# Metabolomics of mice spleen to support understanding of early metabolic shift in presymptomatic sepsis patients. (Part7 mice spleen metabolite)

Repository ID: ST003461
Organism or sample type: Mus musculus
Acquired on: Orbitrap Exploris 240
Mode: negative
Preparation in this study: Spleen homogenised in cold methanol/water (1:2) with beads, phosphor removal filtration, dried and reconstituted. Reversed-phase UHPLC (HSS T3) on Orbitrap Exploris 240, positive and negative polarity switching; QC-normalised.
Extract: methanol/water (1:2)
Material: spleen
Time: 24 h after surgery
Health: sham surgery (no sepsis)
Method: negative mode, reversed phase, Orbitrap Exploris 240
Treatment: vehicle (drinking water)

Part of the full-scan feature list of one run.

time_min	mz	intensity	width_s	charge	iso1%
0.05	347.832	9.1e4	10	-	-
0.10	201.889	1.9e5	8	-	-
0.10	224.895	7.3e4	9	-	-
0.10	234.924	7.3e4	10	-	-
0.11	209.834	9.6e4	7	-	-
0.11	133.907	7.9e4	4	-	-
0.12	167.928	3.5e5	11	-	-
0.12	207.837	3.2e5	7	-	-
0.12	205.840	2.9e5	8	-	-
0.12	203.886	1.2e5	9	-	-
0.12	163.847	1.2e5	8	-	-
0.12	161.850	1.1e5	9	-	-
0.12	157.899	1.0e5	8	-	-
0.13	213.915	2.1e5	11	-	-
0.13	169.925	1.2e5	11	-	-
0.16	123.902	1.6e5	25	-	-
0.17	98.907	3.0e5	4	-	-
0.17	150.983	9.5e4	23	-	-
0.17	219.952	7.7e4	16	-	-
0.18	182.897	1.0e5	24	-	-
0.18	232.931	7.9e4	16	-	-
0.18	330.887	7.5e4	14	-	-
0.18	184.957	7.4e4	13	-	-
0.18	148.919	6.0e4	57	-	-
0.18	305.870	5.9e4	5	-	-
0.18	654.720	5.9e4	10	1	29
0.19	348.859	2.5e5	48	-	-
0.19	465.787	2.0e5	51	1	38
0.19	482.790	9.3e4	8	-	-
0.19	349.868	9.1e4	11	-	-
0.19	274.859	8.2e4	50	-	-
0.19	362.875	7.4e4	53	1	34
0.20	98.907	3.5e5	9	-	-
0.20	180.900	3.5e5	23	-	-
0.20	656.715	2.5e5	10	1	25
0.20	511.793	2.3e5	21	-	-
0.20	307.856	2.2e5	51	-	-
0.20	308.864	1.6e5	8	-	-
0.20	121.913	6.6e4	16	-	-
0.20	100.953	5.7e4	12	-	-
0.20	100.904	5.5e4	13	-	-
0.20	340.854	5.4e4	8	-	-
0.22	494.790	1.2e5	18	1	30
0.22	334.864	7.2e4	8	-	-
0.22	207.919	6.3e4	8	-	-
0.22	321.872	5.3e4	6	-	-
0.22	163.929	5.1e4	8	-	-
0.23	102.934	1.0e5	56	-	-
0.23	138.907	7.6e4	16	-	-
0.23	611.718	6.5e4	13	1	38
0.23	328.827	6.4e4	8	-	-
0.23	335.862	5.8e4	11	-	-
0.24	144.943	1.4e5	17	-	-
0.24	159.869	1.4e5	23	-	-
0.24	100.905	1.2e5	11	-	-
0.24	159.887	7.6e4	12	-	-
0.24	210.885	6.8e4	18	-	-
0.24	180.982	5.1e4	10	-	-
0.25	344.866	2.3e5	18	1	18
0.25	232.764	1.9e5	16	-	-
0.25	326.830	1.8e5	13	-	-
0.25	234.761	1.4e5	16	-	-
0.25	230.766	1.2e5	15	-	-
0.25	188.933	8.9e4	13	-	-
0.25	554.720	8.8e4	8	-	-
0.25	178.880	6.9e4	24	-	-
0.25	197.890	5.7e4	18	-	-
0.26	461.795	1.4e5	41	-	-
0.26	453.786	8.6e4	51	-	-
0.26	153.900	5.1e4	18	-	-
0.30	112.986	3.6e5	4	-	-
0.31	334.838	1.2e5	26	-	-
0.31	416.797	8.8e4	25	1	21
0.31	138.860	8.3e4	18	-	-
0.31	236.759	5.3e4	18	-	-
0.35	336.835	5.2e4	21	-	-
0.49	112.986	3.9e5	4	-	-
0.53	116.929	2.1e5	10	-	-
0.53	123.902	1.7e5	5	-	-
0.54	463.794	1.1e5	45	-	-
0.55	219.845	1.6e5	45	-	-
0.60	315.864	1.1e5	45	-	-
0.61	173.926	9.2e4	29	-	-
0.66	221.842	1.1e5	47	-	-
0.71	116.928	2.3e5	11	-	-
0.82	145.881	6.7e4	42	-	-
0.83	242.887	6.2e4	36	-	-
0.86	129.936	2.0e5	29	-	-
0.86	219.863	2.0e5	37	-	-
0.86	163.847	1.9e5	35	-	-
0.86	129.867	1.7e5	34	-	-
0.86	189.871	1.6e5	39	-	-
0.86	213.873	1.1e5	35	-	-
0.86	143.884	9.2e4	37	-	-
0.86	293.885	8.3e4	21	-	-
0.86	197.808	6.3e4	30	-	-
0.86	195.811	6.1e4	28	-	-
0.86	228.846	6.0e4	28	-	-
0.86	85.947	5.8e4	23	-	-
0.86	255.822	5.8e4	33	-	-
0.86	171.879	5.3e4	35	-	-
0.87	187.874	2.2e5	39	-	-
0.87	161.850	1.8e5	31	-	-
0.87	238.875	1.3e5	35	-	-
0.87	123.878	1.1e5	37	-	-
0.87	148.879	8.5e4	37	-	-
0.87	265.890	8.2e4	19	-	-
0.87	352.853	7.1e4	52	-	-
0.87	165.844	6.7e4	35	-	-
0.87	210.879	5.4e4	15	-	-
0.87	283.856	5.3e4	9	-	-
0.87	141.913	5.1e4	37	-	-
0.89	158.908	5.5e4	41	-	-
0.91	163.941	3.7e5	42	-	-
0.91	344.866	2.9e5	6	1	14
0.91	136.863	2.9e5	7	-	-
0.91	179.936	2.6e5	42	-	-
0.91	170.871	2.5e5	7	-	-
0.91	233.931	2.4e5	37	-	-
0.91	153.913	2.2e5	42	-	-
0.91	143.935	1.9e5	58	-	-
0.91	196.941	1.5e5	7	-	-
0.91	172.868	1.5e5	7	-	-
0.91	197.940	1.3e5	7	1	15
0.91	257.914	1.2e5	11	-	-
0.91	334.838	1.2e5	7	1	18
0.91	326.830	1.1e5	7	-	-
0.91	200.933	1.0e5	6	-	-
0.91	138.907	9.8e4	10	-	-
0.91	498.785	8.0e4	26	-	-
0.91	215.926	7.9e4	6	-	-
0.91	169.907	7.8e4	42	-	-
0.91	308.864	7.6e4	7	-	-
0.91	125.899	7.5e4	37	-	-
0.91	92.920	7.5e4	10	-	-
0.91	237.930	7.2e4	12	-	-
0.91	258.916	7.1e4	7	-	-
0.91	155.910	7.1e4	37	-	-
0.91	193.877	6.7e4	7	-	-
0.91	285.909	6.6e4	10	-	-
0.91	210.885	6.4e4	6	-	-
0.91	142.947	6.4e4	7	-	-
0.91	275.880	6.3e4	12	-	-
0.91	103.920	6.2e4	44	-	-
0.91	343.870	5.3e4	6	-	-
0.92	134.988	4.4e5	7	-	-
0.92	170.941	3.6e5	8	-	-
0.92	136.910	3.4e5	10	-	-
0.92	239.903	3.2e5	10	-	-
0.92	229.874	3.0e5	58	-	-
0.92	126.881	2.8e5	7	-	-
0.92	123.902	2.0e5	27	-	-
0.92	128.878	1.8e5	7	-	-
0.92	223.902	1.7e5	37	-	-
0.92	162.983	1.3e5	7	-	-
0.92	152.979	1.0e5	6	-	-
0.92	153.900	7.7e4	7	-	-
0.92	248.887	7.6e4	7	-	-
0.92	163.929	6.7e4	6	-	-
0.92	185.845	6.2e4	6	-	-
0.92	208.977	5.9e4	7	-	-
0.92	238.858	5.9e4	6	-	-
0.92	87.925	5.2e4	22	-	-
0.93	199.899	2.7e5	40	-	-
0.93	133.907	1.4e5	46	-	-
0.93	231.871	1.2e5	15	-	-
0.93	187.861	1.1e5	6	-	-
0.93	275.919	9.1e4	24	-	-
0.93	303.913	7.2e4	27	-	-
0.94	162.839	3.3e5	7	-	-
0.94	154.946	1.7e5	12	-	-
0.94	205.936	6.9e4	12	-	-
0.94	151.897	5.5e4	20	-	-
0.95	157.872	4.3e5	7	-	-
0.95	150.983	1.2e5	7	-	-
0.95	91.912	1.1e5	42	-	-
0.95	164.836	1.1e5	7	-	-
0.95	159.869	1.1e5	6	-	-
0.95	228.960	6.6e4	7	-	-
0.95	136.984	5.5e4	6	-	-
0.96	180.982	6.6e4	7	-	-
0.97	160.842	3.2e5	7	-	-
0.97	246.965	8.9e4	7	-	-
0.97	189.858	8.2e4	6	-	-
0.97	183.848	8.0e4	7	-	-
0.98	256.955	1.7e5	7	-	-
0.98	248.904	9.3e4	40	-	-
0.98	210.950	7.1e4	7	-	-
0.98	597.152	6.7e4	3	-	-
0.99	220.909	8.3e4	39	-	-
1.01	386.939	2.8e5	3	1	39
1.01	275.906	1.7e5	4	-	-
1.01	236.929	1.6e5	20	-	-
1.01	312.917	7.5e4	4	-	-
1.01	262.930	7.1e4	3	-	-
1.01	161.926	6.6e4	11	-	-
1.01	302.914	6.6e4	3	-	-
1.02	402.917	4.3e5	3	1	31
1.02	304.871	3.7e5	3	1	21
1.02	131.984	3.3e5	3	1	12
